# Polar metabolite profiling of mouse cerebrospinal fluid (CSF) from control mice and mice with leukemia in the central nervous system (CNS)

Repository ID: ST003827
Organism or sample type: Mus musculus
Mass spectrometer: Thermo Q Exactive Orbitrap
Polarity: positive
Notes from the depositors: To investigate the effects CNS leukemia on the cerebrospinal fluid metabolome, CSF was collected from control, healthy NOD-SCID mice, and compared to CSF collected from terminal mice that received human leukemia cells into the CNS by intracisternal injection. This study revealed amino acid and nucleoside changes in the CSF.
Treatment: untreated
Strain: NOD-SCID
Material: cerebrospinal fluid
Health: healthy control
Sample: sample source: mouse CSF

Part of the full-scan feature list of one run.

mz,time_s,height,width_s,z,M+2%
75.075,435,1.1e6,16,-,-
158.045,435,5.6e5,13,-,-
306.081,435,4.5e5,6,-,-
277.102,435,4.5e5,8,-,-
217.082,437,1.9e6,13,-,-
121.081,437,1.0e6,13,-,-
194.092,437,8.6e5,9,-,-
199.071,437,7.4e5,13,-,-
155.045,437,7.3e5,11,-,-
241.154,438,2.9e6,25,-,-
304.186,438,2.5e6,46,-,-
213.087,438,1.9e6,24,-,-
320.217,438,1.5e6,16,-,-
246.144,438,1.4e6,14,-,-
260.112,438,7.5e5,9,-,-
382.254,440,9.9e5,16,-,-
265.124,441,1.4e6,14,-,-
322.093,441,1.0e6,16,-,-
166.072,441,7.3e5,10,-,-
91.698,441,5.9e5,25,-,-
229.081,443,2.8e6,14,-,-
550.343,443,1.1e6,24,-,-
372.212,443,7.4e5,14,-,-
87.044,445,3.0e6,21,-,-
104.067,445,2.3e6,17,-,-
104.099,445,7.7e5,24,-,-
80.049,445,5.9e5,21,-,-
189.123,446,2.5e6,21,-,-
74.060,446,2.2e6,25,-,-
86.060,446,2.2e6,19,-,-
273.122,446,1.2e6,13,-,-
468.801,446,1.2e6,16,-,-
349.731,446,9.0e5,17,-,-
110.060,446,8.9e5,22,-,-
148.097,448,2.6e6,92,-,-
104.074,448,2.5e6,11,-,-
122.070,448,2.4e6,24,-,-
282.135,448,1.7e6,10,-,-
73.052,448,1.5e6,19,-,-
154.086,448,1.5e6,22,-,-
105.068,448,1.4e6,16,-,-
200.058,449,2.3e6,21,-,-
218.149,449,1.4e6,17,-,-
200.139,449,1.2e6,19,-,-
322.196,449,9.5e5,32,-,-
384.149,451,1.9e6,21,-,-
391.138,451,1.6e6,13,-,-
221.149,451,9.3e5,33,-,-
419.248,451,5.1e5,14,-,-
182.048,453,8.5e5,22,-,-
334.171,453,7.9e5,25,-,-
246.068,453,6.7e5,24,-,-
408.598,453,5.2e5,19,-,-
165.054,454,1.8e6,14,-,-
166.050,454,9.2e5,13,-,-
290.207,454,8.4e5,25,-,-
401.238,454,8.0e5,13,-,-
233.113,456,2.1e6,36,-,-
145.099,456,1.9e6,11,-,-
228.134,456,1.9e6,17,-,-
174.085,456,1.7e6,13,-,-
256.092,456,1.6e6,22,-,-
202.118,456,1.1e6,13,-,-
177.095,456,1.1e6,25,-,-
179.081,456,9.6e5,19,-,-
122.060,456,8.6e5,8,-,-
514.825,456,7.9e5,11,-,-
167.154,456,7.8e5,63,-,-
171.096,456,6.8e5,10,-,-
231.170,456,6.8e5,13,-,-
380.238,456,6.6e5,17,-,-
476.307,456,4.7e5,17,-,-
136.075,457,2.0e6,11,-,-
247.165,457,1.7e6,16,-,-
235.097,457,1.5e6,13,-,-
361.220,457,1.4e6,16,2,-
180.113,457,1.4e6,14,-,-
169.061,457,1.3e6,29,-,-
308.160,457,1.1e6,17,-,-
275.675,457,9.1e5,13,-,-
130.067,457,5.9e5,10,-,-
229.154,459,2.1e6,21,-,-
144.065,459,1.1e6,10,-,-
115.039,459,1.0e6,19,-,-
207.105,459,8.2e5,14,-,-
117.066,459,6.2e5,14,-,-
242.168,459,5.8e5,21,-,-
117.138,459,4.8e5,14,-,-
153.066,460,1.6e6,19,-,-
281.170,460,1.0e6,30,-,-
449.260,460,8.3e5,14,-,-
138.055,460,8.2e5,37,-,-
455.278,460,6.4e5,13,-,-
144.138,460,5.0e5,65,-,-
70.065,460,3.5e5,32,-,-
367.244,460,3.3e5,27,-,-
422.194,462,2.8e6,38,-,-
273.107,462,1.7e6,16,-,-
124.100,462,5.6e5,30,-,-
283.128,462,4.8e5,41,-,-
